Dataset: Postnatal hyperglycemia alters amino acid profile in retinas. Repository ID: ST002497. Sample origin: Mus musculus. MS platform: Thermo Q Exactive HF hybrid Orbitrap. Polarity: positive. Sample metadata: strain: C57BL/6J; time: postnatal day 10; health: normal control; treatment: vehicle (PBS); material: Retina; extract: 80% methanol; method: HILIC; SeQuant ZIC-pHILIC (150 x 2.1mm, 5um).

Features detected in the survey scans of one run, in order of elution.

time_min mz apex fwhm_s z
0.16 83.0610 5.3e6 16 1
0.16 199.1802 5.5e5 15 -
0.19 171.1489 1.2e6 17 1
0.29 114.0914 4.4e5 20 -
0.55 114.0916 3.7e5 18 -
1.22 114.0916 3.0e5 8 -
1.86 98.0717 6.3e5 5 -
1.86 112.0872 3.0e5 5 -
1.91 128.9535 1.2e6 129 -
2.22 102.1282 5.3e5 153 -
2.27 234.0768 8.6e5 109 1
2.43 836.5436 6.3e5 14 1
2.43 904.5910 3.9e5 15 1
2.45 792.5538 1.5e6 19 1
2.45 768.5537 5.6e5 20 1
2.45 776.5594 2.7e5 18 1
2.48 834.6004 4.9e6 17 1
2.48 810.6006 3.0e6 17 1
2.48 788.6164 2.6e6 19 1
2.48 786.6008 2.0e6 17 1
2.48 878.5693 1.2e6 17 1
2.48 764.5223 8.1e5 19 1
2.48 748.5277 5.0e5 20 1
2.48 554.1757 3.6e5 12 1
2.48 774.5433 2.8e5 18 1
2.51 760.5847 1.6e7 20 1
2.51 734.5691 1.3e7 20 1
2.51 371.3149 1.0e7 16 1
2.51 388.3414 9.7e6 16 1
2.51 732.5537 7.2e6 19 1
2.51 806.5690 6.4e6 19 1
2.51 706.5381 4.1e6 19 1
2.51 782.5692 3.4e6 19 1
2.51 758.5694 2.8e6 17 1
2.51 832.5850 7.9e5 19 1
2.51 366.3726 6.0e5 15 1
2.51 780.5536 3.6e5 19 1
2.51 790.5382 3.1e5 18 1
2.51 480.1569 2.8e5 16 1
2.51 746.6059 2.7e5 19 1
2.54 730.5385 6.8e5 19 1
2.57 338.3411 1.3e6 17 1
2.57 312.3256 3.9e5 16 1
2.57 756.5537 3.8e5 23 1
2.60 174.1276 3.7e6 19 1
2.60 300.1984 6.6e5 14 2
2.60 326.3050 6.3e5 17 1
2.60 704.5225 6.1e5 21 1
2.60 678.5067 3.7e5 19 1
2.60 347.2477 3.7e5 16 1
2.60 354.3361 3.4e5 17 1
2.60 307.1900 2.9e5 12 1
2.63 328.3205 4.4e7 20 1
2.63 393.2854 3.0e6 15 1
2.63 376.2590 6.1e5 17 1
2.63 356.3518 5.3e5 19 1
2.63 314.3048 5.1e5 20 1
2.63 284.2944 4.9e5 17 1
2.63 703.5748 3.8e5 28 1
2.66 300.2893 1.2e7 18 1
2.66 328.2138 3.2e5 13 1
2.66 149.0232 2.6e5 30 -
2.68 259.1900 8.7e5 13 1
2.68 121.0650 6.7e5 15 1
2.68 279.2315 4.6e5 13 1
2.68 282.2788 2.9e5 16 -
2.71 404.2062 4.0e7 17 1
2.71 387.1795 2.3e7 17 1
2.71 267.1223 1.8e6 15 1
2.71 307.2164 9.1e5 19 1
2.71 331.2162 6.8e5 19 1
2.71 432.2376 5.3e5 17 1
2.71 118.0654 2.8e5 17 -
2.74 105.0702 1.4e6 15 1
2.74 430.2027 6.3e5 15 1
2.74 311.1848 5.6e5 12 1
2.74 236.1125 5.1e5 9 -
2.74 508.1800 3.5e5 19 -
2.74 235.1327 3.2e5 18 1
2.74 272.2579 3.0e5 19 1
2.76 243.1826 1.2e6 20 2
2.76 384.2952 3.1e5 15 1
2.79 288.1048 6.3e5 17 1
2.79 194.1399 2.7e5 10 -
2.81 316.2114 1.8e6 14 1
2.81 206.0665 5.0e5 12 -
2.81 116.0531 3.5e5 15 -
2.81 191.1639 3.3e5 12 1
2.81 228.1954 3.2e5 17 1
2.83 300.1590 9.1e6 16 1
2.83 199.1802 1.6e6 11 1
2.83 295.1800 5.1e5 16 1
2.83 267.1851 4.3e5 18 -
2.83 526.2926 2.7e5 18 1
2.86 359.9872 4.5e5 31 -
2.88 624.2720 2.9e5 10 1
2.91 225.1958 1.2e7 16 1
2.91 229.1367 6.4e6 13 1
2.91 187.1261 1.9e6 11 1
2.91 238.0317 8.6e5 9 1
2.91 496.3393 4.8e5 18 1
2.91 88.0221 3.0e5 16 -
2.93 238.1645 1.0e6 6 1
2.93 178.0353 7.2e5 10 -
2.93 220.0459 6.2e5 10 -
2.93 251.9807 5.3e5 39 1
2.93 251.1847 4.1e5 13 1
2.93 163.1327 3.5e5 15 -
2.93 88.0762 3.3e5 18 -
2.98 179.0620 1.1e6 14 1
2.98 258.1484 5.7e5 18 1
2.98 220.0885 4.5e5 14 1
3.00 238.0989 1.4e8 14 1
3.00 213.1593 2.1e7 11 1
3.00 207.0569 2.4e6 13 1
3.00 125.0153 1.8e6 14 1
3.00 166.0416 5.3e5 13 1
3.00 222.1123 3.4e5 11 1
3.00 372.3102 3.0e5 15 1
3.02 171.1489 1.7e7 11 1
3.02 217.1003 4.4e5 11 1
3.02 370.2946 3.7e5 15 1
3.05 175.0898 3.9e5 11 -
3.07 124.0871 3.5e5 69 -
3.07 282.0723 2.7e5 14 -
3.09 244.1902 9.6e5 9 1
3.09 226.1799 3.8e5 9 1
3.11 224.0834 2.0e6 12 1
3.11 221.0741 1.3e6 13 1
3.11 233.1105 3.7e5 18 1
3.14 195.1238 1.6e6 8 1
3.14 344.2790 6.8e5 13 1
3.14 193.1433 4.0e5 9 1
3.18 201.1231 8.1e5 10 1
3.18 344.2275 5.3e5 8 1
3.20 157.1334 1.6e6 8 1
3.20 156.1382 1.4e6 10 1
3.20 159.1127 1.1e6 11 1
3.22 262.1645 3.0e5 9 1
3.25 300.2013 1.3e6 7 1
3.25 194.1175 1.0e6 8 -
3.25 283.1747 3.1e5 8 1
3.27 239.1485 1.8e6 8 1
3.27 256.1751 1.8e6 8 1
3.27 176.0739 1.3e6 6 -
3.27 187.1440 4.6e5 8 1
3.27 222.1123 3.5e5 6 -
3.27 265.1642 3.2e5 6 1
3.27 195.0876 3.1e5 8 -
3.30 302.1958 1.8e6 6 1
3.30 192.1594 1.6e6 7 1
3.30 239.1389 8.5e5 9 1
3.30 288.2165 4.2e5 6 1
3.35 195.1225 6.3e5 19 -
3.38 117.1025 1.1e6 15 1
3.47 143.1178 2.1e6 16 1
3.47 114.0916 1.3e6 18 1
3.49 145.0970 7.0e5 17 1
3.53 128.9535 1.0e6 193 -
3.53 162.0582 6.1e5 41 1
3.62 181.0259 3.7e5 16 1
3.62 154.0974 3.5e5 20 1
3.62 198.0524 3.0e5 16 1
3.73 167.9935 3.2e5 12 1
3.87 221.1104 4.9e6 28 1
3.89 100.0761 3.4e5 37 1
3.92 151.0964 2.8e5 21 1
4.05 144.9820 3.3e6 277 1
4.13 298.0963 4.2e6 29 1
4.13 192.0685 3.1e5 42 -
4.13 136.0617 3.1e5 30 -
4.24 131.0814 3.9e6 20 1
4.24 88.0762 9.0e5 19 1
4.24 123.0802 4.5e5 5 -
4.27 159.1126 1.1e6 22 1
4.29 89.0715 2.6e6 17 1
4.29 123.0301 8.7e5 5 -
4.29 123.0796 7.6e5 5 -
4.33 123.0313 7.9e5 7 -
4.37 164.0816 5.8e5 8 1
4.37 79.0218 3.5e5 16 -
4.39 123.0797 1.3e6 7 1
4.44 123.0552 1.4e8 19 1
4.44 124.0524 8.8e5 19 1
4.44 164.0816 5.5e5 10 1
4.46 119.0606 3.4e5 18 -
4.48 123.0800 1.2e6 9 -
4.53 123.0804 1.1e6 8 -
4.55 123.0307 1.0e6 8 -
4.70 153.0656 4.3e6 28 1
4.72 148.0425 1.5e6 27 -
4.72 152.0497 7.1e5 26 -
4.79 250.0931 2.9e5 23 1
4.86 247.1730 4.5e5 37 -
4.95 246.1697 3.8e6 37 -
4.98 202.1799 2.3e6 29 1
5.14 114.0916 2.6e5 154 -
5.49 211.9962 3.5e5 18 1
5.60 232.1541 1.2e7 26 1
5.71 268.0259 4.1e5 15 -
5.76 268.1818 8.9e5 14 1
5.78 479.1916 7.5e5 24 1
5.78 137.0650 3.8e5 10 -
5.82 269.1017 1.6e6 24 1
5.82 276.1800 7.7e5 24 -
5.82 92.0374 4.4e5 451 -
5.82 290.0854 3.8e5 21 1
5.84 268.1034 1.4e8 24 1
5.84 372.0772 5.0e5 27 -
5.91 191.0482 1.2e6 24 1
5.91 268.1835 9.1e5 12 -
5.93 88.0221 1.5e6 20 1
5.95 134.0270 8.5e6 20 1
5.95 138.0340 4.6e6 20 1
5.95 268.0254 8.1e5 9 -
5.95 91.0258 7.6e5 18 -
6.02 150.1123 1.9e6 13 1
6.08 220.1176 1.4e7 22 -
6.17 221.1209 1.3e6 21 -
6.19 136.0616 1.5e7 35 1
6.19 242.0995 2.1e6 17 1
6.19 139.0500 6.8e5 16 -
6.21 223.9494 4.1e5 65 -
6.42 166.0722 1.8e6 18 1
6.42 132.0655 5.9e5 34 -
6.47 114.0664 1.6e7 17 1
6.51 218.1383 5.7e6 22 1
6.57 289.0402 2.7e5 15 1
6.63 141.0657 1.0e6 19 1
6.63 180.0322 3.4e5 16 -
6.66 234.0767 3.1e6 21 1
6.66 241.1542 2.0e6 21 1
6.66 113.0349 4.6e5 16 1
6.66 114.0553 3.8e5 19 -
6.69 115.0868 3.9e5 11 1
6.71 158.1174 2.8e5 17 -
6.73 454.1192 3.0e5 14 1
6.73 166.0500 2.7e5 17 -
6.76 166.1244 6.5e5 17 -
6.76 207.1124 3.0e5 13 1
6.78 212.0947 1.0e7 35 1
6.78 229.1543 8.6e5 19 1
6.78 137.0163 4.1e5 6 -
6.78 188.0679 2.7e5 16 1
6.80 166.0860 7.1e7 17 1
6.80 120.0809 1.9e7 17 1
6.80 103.0546 1.6e6 16 1
6.80 171.1126 1.0e6 271 1
6.80 111.0814 3.7e5 16 -
6.80 131.0492 2.7e5 16 -
6.82 176.1132 2.9e7 16 1
6.82 129.1046 6.5e6 16 -
6.82 175.1100 2.1e6 16 -
6.82 210.0498 6.9e5 20 1
6.82 137.0754 4.8e5 8 -
6.82 118.0654 4.5e5 15 1
6.82 162.0760 4.4e5 22 -
6.82 128.1014 3.7e5 16 -
6.89 302.1242 5.8e6 13 1
6.89 312.1514 2.3e6 13 1
6.89 137.0163 8.7e5 15 1
6.91 178.0720 3.3e5 18 1
6.93 137.0456 9.3e7 19 1
6.93 159.0275 1.1e7 23 1
6.93 295.0658 4.0e6 15 1
6.93 138.0427 1.3e6 18 1
6.93 175.0015 9.9e5 22 1
6.93 273.0837 6.1e5 14 1
6.93 362.0853 2.9e5 18 1
6.93 154.0722 2.8e5 19 -
6.97 137.0746 9.3e5 5 1
6.97 200.0539 8.4e5 22 1
6.99 137.0172 6.2e5 12 -
7.04 240.1086 5.4e5 18 1
7.10 112.0508 2.5e6 18 1
7.10 228.0975 1.3e6 17 1
7.12 128.9536 6.8e5 14 -
7.28 262.1644 1.6e6 20 1
7.30 168.0765 2.9e5 15 1
7.32 132.1289 3.9e5 17 -
7.35 144.1018 5.1e5 28 1
7.37 138.1157 6.9e5 18 -
7.37 132.0742 4.4e5 14 1
7.37 107.9671 4.3e5 14 -
7.37 126.0775 3.1e5 17 -
7.39 86.0970 6.3e6 18 1
7.39 121.0721 4.8e6 13 1
7.39 102.0666 1.7e6 14 1
7.41 132.1018 4.2e7 18 1
7.41 204.1747 5.3e5 4 -
7.41 219.0971 5.2e5 17 -
7.44 198.0870 3.6e5 17 1
7.44 173.1282 3.5e5 15 1
7.56 204.1745 1.7e6 17 1
7.56 204.0693 1.6e6 15 -
7.56 137.0741 4.0e5 7 -
7.56 137.0164 3.5e5 8 -
7.58 76.0763 2.8e5 15 -
7.60 204.1226 2.2e8 16 1
7.60 130.0499 3.8e6 15 1
7.60 85.0290 1.5e6 16 1
7.60 537.1686 8.1e5 14 1
7.60 145.0494 6.0e5 15 1
7.60 372.1508 4.2e5 16 1
7.60 314.1452 3.5e5 19 1
7.60 171.0761 3.0e5 15 1
7.62 137.0456 4.5e7 19 1
7.62 269.0873 3.0e7 19 1
7.62 559.1505 4.0e6 18 1
7.62 141.0657 2.5e6 15 1
7.62 84.0450 9.3e5 16 1
7.62 332.0959 9.3e5 26 1
7.62 430.1564 8.2e5 12 1
7.62 138.0427 4.9e5 18 -
7.62 168.0897 4.8e5 16 -
7.62 123.0554 3.9e5 15 1
7.62 270.0848 3.2e5 18 -
7.65 162.0758 2.5e7 15 1
7.65 116.0709 7.7e5 16 1
7.67 137.0743 4.0e5 8 -
7.69 118.1091 5.0e5 7 -
7.69 137.0162 4.0e5 11 -
7.69 502.1575 2.9e5 22 1
7.72 112.0508 6.2e5 17 1
7.72 137.0753 3.2e5 9 -
7.74 400.1822 7.4e5 27 -
7.76 291.0693 1.2e7 29 1
7.76 407.1993 4.9e5 20 1
7.76 313.0513 3.1e5 20 1
7.78 307.0433 1.4e6 25 1
7.78 130.0863 5.9e5 29 1
7.80 118.0645 3.5e5 11 -
7.80 132.0741 3.3e5 14 -
7.83 139.1188 2.3e7 17 -
7.83 88.0762 9.3e6 14 1
7.83 86.0970 6.8e6 15 1
7.83 92.1107 6.6e6 17 -
7.83 133.1052 2.0e6 14 1
7.83 189.0866 1.7e6 14 1
7.83 138.1156 5.9e5 14 -
7.83 132.1297 3.2e5 12 -
7.85 118.0863 1.9e8 17 1
7.85 119.0834 5.0e5 17 1
7.85 114.0665 3.0e5 31 -
7.85 104.0533 2.8e5 4 -
7.90 118.0628 1.9e6 9 1
7.95 248.1488 7.6e6 19 1
7.98 118.1097 1.6e6 10 -
7.98 118.0651 4.2e5 11 -
8.00 150.0912 7.3e5 5 -
8.00 194.0218 3.5e5 22 -
8.03 164.0915 6.6e5 13 1
8.03 148.0603 4.4e5 14 -
8.06 150.0581 9.3e7 16 1
8.06 133.0317 1.3e7 16 1
8.06 139.0501 4.1e6 14 1
8.06 104.0532 4.0e6 16 1
8.06 102.0554 7.7e5 16 1
8.06 151.0577 5.0e5 16 -
8.06 205.0432 2.7e5 6 1
8.08 156.0718 3.1e7 16 -
8.08 138.0485 3.6e6 16 -
8.08 155.0686 1.3e6 14 -
8.08 109.0636 1.1e6 14 -
8.10 205.0968 3.2e7 17 1
8.10 188.0703 1.4e7 17 1
8.10 227.0787 3.3e6 19 1
8.10 158.0677 1.3e6 14 -
8.10 249.0606 7.5e5 23 -
8.10 146.0600 6.5e5 15 -
8.10 213.0980 5.9e5 73 -
8.10 409.1865 5.6e5 14 1
8.10 243.0526 4.6e5 19 1
8.10 144.0807 2.7e5 17 -
8.12 150.0256 7.2e5 12 -
8.12 159.0915 4.1e5 15 -
8.12 156.1077 2.9e5 9 -
8.15 150.0920 6.8e5 8 1
8.17 118.0654 2.8e5 9 -
8.26 138.0548 1.8e6 18 1
8.28 157.0606 1.7e6 15 1
8.35 245.1605 1.5e6 15 1
8.35 166.0861 3.1e5 17 1
8.37 244.0925 4.0e6 18 1
8.37 266.0742 2.1e6 18 1
8.37 120.1021 3.4e5 15 1
8.40 112.0508 3.0e6 20 1
8.40 487.1782 3.4e5 14 1
8.46 119.0163 9.2e5 14 1
8.46 187.1075 5.0e5 15 1
8.46 136.0427 3.8e5 14 -
8.54 267.0583 6.2e5 17 1
8.61 128.9536 7.4e5 36 -
8.61 175.0711 2.7e5 13 1
8.63 174.0384 6.8e6 19 1
8.63 127.0503 5.7e5 12 1
8.67 152.0565 1.3e7 19 1
8.67 148.0967 1.2e6 19 1
8.67 190.0123 5.9e5 18 1
8.67 325.0876 5.8e5 12 1
